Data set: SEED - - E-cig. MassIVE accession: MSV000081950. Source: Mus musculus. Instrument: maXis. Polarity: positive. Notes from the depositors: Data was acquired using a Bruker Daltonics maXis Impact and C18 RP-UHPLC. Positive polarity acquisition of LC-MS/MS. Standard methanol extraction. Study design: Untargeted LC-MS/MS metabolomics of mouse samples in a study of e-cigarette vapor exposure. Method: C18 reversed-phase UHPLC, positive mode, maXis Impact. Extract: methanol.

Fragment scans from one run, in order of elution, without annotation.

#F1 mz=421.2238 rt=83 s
98.975 0.104
100.989 0.053
112.991 0.099
131.001 1.000
138.090 0.046
144.078 0.054
148.076 0.082
149.011 0.785
167.022 0.173
173.106 0.135
261.123 0.308
262.126 0.056
309.953 0.052
331.957 0.065
349.970 0.052
351.964 0.060
377.022 0.060
393.969 0.097
411.981 0.056
413.976 0.052
415.972 0.091
421.221 0.203

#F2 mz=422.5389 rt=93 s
56.967 0.041
58.963 0.061
98.975 0.070
112.990 0.151
131.001 0.888
132.007 0.087
134.994 0.051
149.011 1.000
167.022 0.235
247.930 0.052
261.118 0.096
274.928 0.052
288.983 0.045
289.942 0.048
290.932 0.049
297.989 0.051
331.958 0.120
351.956 0.063
373.953 0.047
393.970 0.147
411.999 0.039
413.978 0.083
415.972 0.059

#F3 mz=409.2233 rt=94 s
58.068 0.030
106.028 0.091
161.108 0.054
197.109 0.041
198.114 0.171
261.123 1.000
262.126 0.228
304.144 0.621
305.144 0.093
349.197 0.048
409.224 0.108

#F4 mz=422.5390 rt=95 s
98.976 0.081
100.990 0.097
112.991 0.125
119.002 0.044
125.990 0.049
131.001 1.000
134.994 0.056
149.011 0.720
167.022 0.224
173.106 0.080
204.978 0.040
243.937 0.038
247.931 0.043
269.937 0.041
289.939 0.063
290.928 0.041
331.955 0.065
333.958 0.040
351.961 0.082
393.972 0.151
413.980 0.079
415.973 0.059

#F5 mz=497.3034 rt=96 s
130.064 0.057
161.107 1.000
162.110 0.134
218.129 0.023
290.167 0.049
306.158 0.040
347.188 0.032
466.260 0.092
467.272 0.026
497.301 0.232

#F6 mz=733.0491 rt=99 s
115.036 0.108
131.001 0.108
149.011 0.116
167.023 0.024
377.017 0.126
602.019 0.035
622.029 0.297
623.036 0.051
644.011 1.000
645.011 0.089

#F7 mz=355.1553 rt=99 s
131.000 0.136
149.010 0.089
161.109 0.040
168.974 0.069
186.983 0.038
222.100 0.040
223.049 0.056
234.103 0.054
250.098 0.046
355.154 1.000

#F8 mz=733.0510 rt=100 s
115.036 0.129
131.000 0.111
149.012 0.104
167.024 0.035
377.018 0.176
386.018 0.023
602.019 0.028
622.031 0.317
623.035 0.046
644.013 1.000
645.014 0.135

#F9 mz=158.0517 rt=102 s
56.966 0.049
75.010 0.204
81.009 0.047
82.980 0.205
84.015 0.823
90.014 0.148
93.020 1.000
95.016 0.051
97.022 0.044
98.975 0.074
99.020 0.114
103.024 0.080
112.028 0.454
112.990 0.281
121.033 0.078
130.064 0.066
131.000 0.377
149.010 0.192

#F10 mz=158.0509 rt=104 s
56.967 0.080
66.004 0.069
75.012 0.294
82.980 0.215
84.015 0.836
86.976 0.097
93.020 1.000
98.974 0.084
99.020 0.139
106.026 0.052
112.028 0.708
112.991 0.357
130.060 0.074
131.001 0.417
149.012 0.254

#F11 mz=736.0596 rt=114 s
115.036 0.089
131.001 0.085
149.012 0.066
167.024 0.025
377.016 0.075
602.021 0.033
622.028 0.285
623.032 0.029
644.010 1.000
645.015 0.147
646.012 0.027

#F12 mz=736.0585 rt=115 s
115.036 0.112
131.000 0.091
149.012 0.078
167.023 0.029
377.017 0.082
602.020 0.031
622.031 0.269
623.033 0.042
644.010 1.000
645.012 0.123
646.014 0.024

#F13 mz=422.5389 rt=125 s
86.974 0.045
98.975 0.060
100.990 0.048
112.991 0.130
116.984 0.036
131.000 1.000
149.011 0.687
167.023 0.153
169.019 0.038
246.915 0.033
247.934 0.040
269.938 0.035
289.948 0.064
311.946 0.049
331.959 0.047
351.959 0.042
393.971 0.125
411.980 0.038
413.972 0.098
415.973 0.053

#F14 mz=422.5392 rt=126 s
58.961 0.051
98.975 0.157
112.991 0.089
116.982 0.043
131.001 1.000
132.005 0.065
149.011 0.822
153.003 0.043
167.023 0.247
248.986 0.043
289.942 0.056
290.928 0.040
299.984 0.039
328.989 0.046
331.954 0.099
351.958 0.077
391.976 0.042
393.967 0.138
395.963 0.041
413.972 0.081
415.972 0.106

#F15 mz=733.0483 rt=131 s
115.036 0.097
131.001 0.116
149.010 0.107
167.021 0.021
377.019 0.195
602.015 0.020
622.030 0.374
623.038 0.042
640.999 0.047
644.009 1.000
645.013 0.081

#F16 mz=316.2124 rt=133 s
80.048 0.145
102.091 0.293
123.119 0.066
130.065 0.211
131.000 0.115
131.068 0.054
149.012 0.217
149.059 0.070
157.075 1.000
158.079 0.076
161.107 0.278
170.080 0.079
171.091 0.121
183.090 0.197
184.988 0.049
195.090 0.105
197.107 0.110
207.090 0.325
208.099 0.077
238.132 0.428
239.137 0.061
286.136 0.086
288.149 0.069
316.208 0.074

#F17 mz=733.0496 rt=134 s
115.035 0.182
131.001 0.170
149.012 0.160
167.022 0.038
377.016 0.231
602.023 0.066
622.029 0.599
623.032 0.098
641.008 0.021
644.010 1.000
645.018 0.084

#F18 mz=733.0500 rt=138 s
112.991 0.025
115.036 0.095
131.001 0.198
149.012 0.141
167.021 0.039
377.016 0.189
397.026 0.031
602.020 0.062
622.028 0.417
623.034 0.052
640.993 0.025
644.012 1.000
645.014 0.127
677.985 0.024

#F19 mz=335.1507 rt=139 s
106.029 0.103
131.001 0.193
149.011 0.160
151.007 0.175
167.022 0.066
169.018 0.128
172.076 0.031
199.086 1.000
200.088 0.121
244.994 0.021
263.004 0.055
292.108 0.089
335.149 0.042

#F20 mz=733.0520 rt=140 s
115.037 0.102
131.001 0.132
149.012 0.167
167.022 0.043
376.729 0.022
377.017 0.265
602.022 0.069
622.029 0.516
623.030 0.065
641.005 0.036
644.012 1.000
645.010 0.110

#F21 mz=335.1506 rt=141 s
106.029 0.131
112.988 0.053
131.001 0.776
149.011 0.539
151.007 0.799
161.103 0.037
164.983 0.056
167.022 0.244
169.017 0.392
173.107 0.062
198.997 0.035
199.086 1.000
200.086 0.127
244.992 0.098
263.004 0.204
292.105 0.110
333.168 0.046
333.208 0.047

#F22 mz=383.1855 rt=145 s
131.002 0.047
132.081 0.037
161.108 0.055
171.088 0.072
190.085 0.038
280.176 0.040
302.194 0.037
381.236 0.059
383.185 1.000

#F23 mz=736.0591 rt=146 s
115.037 0.116
131.001 0.114
149.010 0.110
167.021 0.026
377.016 0.096
602.017 0.043
622.029 0.361
623.031 0.050
644.010 1.000
645.017 0.152
646.010 0.022

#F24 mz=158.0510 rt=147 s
56.966 0.082
66.005 0.069
75.009 0.354
84.015 0.796
90.015 0.050
93.020 1.000
94.021 0.068
98.971 0.056
99.021 0.047
100.990 0.093
103.023 0.050
112.026 0.471
112.990 0.149
121.031 0.072
131.000 0.257
149.011 0.177

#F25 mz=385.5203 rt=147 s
131.004 0.053
171.092 0.085
173.108 0.094
185.071 0.071
225.101 0.050
265.157 0.045
365.176 0.066
383.189 1.000

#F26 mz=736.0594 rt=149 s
115.035 0.089
131.001 0.126
149.011 0.091
167.023 0.029
377.015 0.171
386.020 0.025
602.023 0.032
622.026 0.354
623.030 0.045
644.011 1.000
645.014 0.133

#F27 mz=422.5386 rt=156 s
98.975 0.137
100.988 0.044
112.990 0.145
116.986 0.045
131.001 1.000
132.005 0.046
149.011 0.847
151.007 0.044
167.022 0.264
173.109 0.078
285.953 0.049
291.931 0.053
304.150 0.046
309.951 0.042
311.949 0.043
331.951 0.111
351.962 0.042
377.014 0.050
393.970 0.111
413.978 0.068
415.974 0.113

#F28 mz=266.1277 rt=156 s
92.049 0.042
106.027 0.026
116.986 0.020
131.001 0.252
132.079 0.041
133.084 0.021
148.035 0.033
149.011 0.265
167.022 0.062
171.091 0.023
177.006 0.109
189.065 0.026
195.015 0.057
195.091 1.000
196.096 0.095
266.129 0.255

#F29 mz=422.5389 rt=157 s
58.962 0.055
98.976 0.073
100.991 0.038
112.990 0.138
116.985 0.053
131.001 1.000
134.994 0.045
149.011 0.752
167.023 0.214
173.105 0.055
269.937 0.044
287.947 0.057
291.940 0.059
304.146 0.099
331.953 0.057
349.968 0.052
351.958 0.050
353.955 0.041
373.958 0.038
393.968 0.114
413.974 0.102
415.973 0.090

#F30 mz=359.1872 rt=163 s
106.030 0.121
144.083 0.055
158.084 0.121
161.106 0.185
171.094 0.219
172.097 0.179
173.110 0.078
199.121 0.081
209.104 0.099
227.117 1.000
283.111 0.057

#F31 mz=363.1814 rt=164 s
106.028 0.128
130.064 0.024
137.069 0.072
149.010 0.032
149.072 0.048
158.081 0.063
171.092 0.111
172.099 0.181
173.102 0.033
183.089 0.021
184.098 0.026
185.069 0.033
199.120 0.041
209.108 0.042
227.117 1.000
228.121 0.195
229.114 0.023

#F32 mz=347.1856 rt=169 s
106.029 0.076
131.000 0.133
144.078 0.085
149.010 0.065
156.065 0.063
156.103 0.068
161.071 1.000
161.103 0.060
162.073 0.181
169.084 0.046
171.091 0.461
172.093 0.088
175.085 0.174
176.094 0.768
177.096 0.114
184.986 0.052
211.086 0.099
226.131 0.067
345.205 0.058

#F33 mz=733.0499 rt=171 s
115.036 0.127
131.001 0.193
149.011 0.199
167.020 0.051
377.016 0.305
602.027 0.061
622.027 0.696
623.033 0.083
644.011 1.000
645.015 0.061
679.982 0.026
697.995 0.025

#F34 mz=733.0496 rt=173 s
115.036 0.145
131.001 0.245
149.010 0.188
167.018 0.049
377.016 0.214
386.026 0.059
602.022 0.085
622.029 0.708
623.034 0.119
644.011 1.000
645.014 0.097
698.002 0.029

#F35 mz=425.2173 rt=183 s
58.963 0.046
98.976 0.084
100.990 0.044
111.044 0.072
112.988 0.120
131.001 0.736
148.076 0.093
149.011 0.846
151.009 0.043
153.005 0.052
167.021 0.159
173.108 0.086
179.118 0.050
215.117 1.000
216.118 0.169
247.933 0.071
272.941 0.044
288.990 0.045
329.966 0.046
331.950 0.075
333.943 0.049
351.956 0.044
373.968 0.056
377.014 0.070
393.973 0.122
413.980 0.118
415.973 0.055
425.217 0.043

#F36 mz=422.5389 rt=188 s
58.962 0.042
98.976 0.099
100.970 0.041
112.990 0.166
131.001 1.000
149.012 0.711
150.016 0.038
153.003 0.038
167.023 0.219
215.120 0.063
247.935 0.048
287.949 0.042
289.939 0.041
307.992 0.061
311.949 0.054
331.953 0.079
333.949 0.045
373.968 0.037
377.014 0.040
393.967 0.089
395.968 0.041
413.973 0.078
415.971 0.087

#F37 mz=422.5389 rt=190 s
56.968 0.036
98.975 0.079
100.989 0.048
112.990 0.178
118.999 0.049
131.000 1.000
132.005 0.067
134.993 0.050
149.012 0.858
150.014 0.048
167.023 0.200
215.118 0.165
245.938 0.037
247.934 0.058
269.936 0.049
274.929 0.038
290.923 0.044
297.987 0.066
331.952 0.136
332.939 0.052
333.946 0.044
373.967 0.074
393.969 0.158
413.976 0.109
415.970 0.076

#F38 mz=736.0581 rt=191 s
112.993 0.024
115.035 0.133
131.000 0.135
149.012 0.155
167.023 0.051
223.050 0.021
377.017 0.176
602.020 0.038
622.031 0.562
623.029 0.082
640.996 0.022
644.011 1.000
645.014 0.144
646.017 0.030
677.989 0.027

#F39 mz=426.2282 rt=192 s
130.997 0.038
134.993 0.055
149.012 0.048
161.103 0.052
173.109 0.059
215.117 0.050
263.000 0.041
266.129 1.000
267.132 0.189
292.925 0.035
354.186 0.042

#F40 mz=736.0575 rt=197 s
115.036 0.122
131.000 0.140
149.012 0.229
167.027 0.030
223.048 0.023
377.014 0.174
386.020 0.042
602.025 0.055
622.028 0.396
623.031 0.071
641.006 0.025
644.010 1.000
645.013 0.195

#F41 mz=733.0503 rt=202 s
115.037 0.128
131.000 0.276
149.012 0.155
167.023 0.039
377.016 0.320
386.017 0.027
602.022 0.069
622.029 0.707
623.032 0.082
624.039 0.022
640.997 0.038
644.011 1.000
645.015 0.085
698.002 0.024

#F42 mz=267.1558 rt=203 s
86.976 0.042
98.977 0.073
100.990 0.068
112.990 0.068
119.000 0.057
131.001 1.000
149.012 0.796
167.023 0.223
177.006 0.460
195.015 0.080
267.156 0.325

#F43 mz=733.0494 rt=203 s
115.037 0.106
131.001 0.213
149.010 0.196
167.023 0.058
377.016 0.236
379.014 0.021
386.024 0.043
602.021 0.068
622.028 0.563
623.035 0.085
644.010 1.000
645.004 0.059

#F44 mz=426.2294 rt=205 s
131.001 0.063
134.993 0.048
149.012 0.079
161.106 0.052
263.005 0.071
266.128 1.000
267.132 0.166
287.947 0.044

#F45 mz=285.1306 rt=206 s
112.989 0.013
130.064 0.017
131.002 0.134
149.012 0.089
151.013 0.015
167.024 0.021
193.998 0.023
212.009 0.030
285.130 1.000

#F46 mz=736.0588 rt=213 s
115.037 0.111
131.001 0.213
149.011 0.174
167.022 0.066
367.010 0.023
377.016 0.224
386.026 0.035
602.021 0.080
622.027 0.603
623.037 0.101
641.003 0.027
644.012 1.000
645.013 0.137

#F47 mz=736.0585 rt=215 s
115.036 0.126
131.001 0.169
149.012 0.139
167.021 0.053
377.017 0.154
386.023 0.029
602.024 0.078
622.028 0.623
623.032 0.094
644.011 1.000
645.015 0.142

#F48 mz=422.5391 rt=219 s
58.962 0.053
98.976 0.076
100.991 0.028
112.990 0.127
116.983 0.041
131.000 1.000
132.004 0.033
149.012 0.523
167.021 0.166
269.935 0.034
287.944 0.033
289.944 0.065
297.992 0.040
329.957 0.029
331.954 0.071
351.955 0.033
373.964 0.044
393.973 0.119
413.977 0.087
415.974 0.045
416.968 0.032

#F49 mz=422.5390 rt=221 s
98.975 0.075
112.991 0.081
120.976 0.031
131.001 1.000
132.002 0.035
149.011 0.526
150.012 0.037
151.009 0.053
167.022 0.179
223.049 0.039
289.938 0.030
311.951 0.036
329.958 0.034
331.952 0.058
377.015 0.047
393.969 0.095
395.962 0.043
413.976 0.070
415.972 0.082
416.964 0.030

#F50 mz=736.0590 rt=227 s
112.990 0.022
115.035 0.118
131.001 0.214
149.012 0.125
167.022 0.059
377.013 0.211
602.023 0.097
622.029 0.606
623.036 0.091
644.011 1.000
645.013 0.189
646.023 0.031

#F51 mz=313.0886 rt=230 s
92.049 0.068
93.052 0.026
108.044 0.328
126.064 0.023
131.000 0.091
141.052 0.033
149.012 0.060
154.060 0.073
155.067 0.072
156.010 0.393
156.076 1.000
157.016 0.038
157.047 0.048
157.080 0.104
158.007 0.035
167.022 0.022
173.056 0.077
218.022 0.112
219.024 0.022
230.077 0.031
245.102 0.129
311.081 0.158
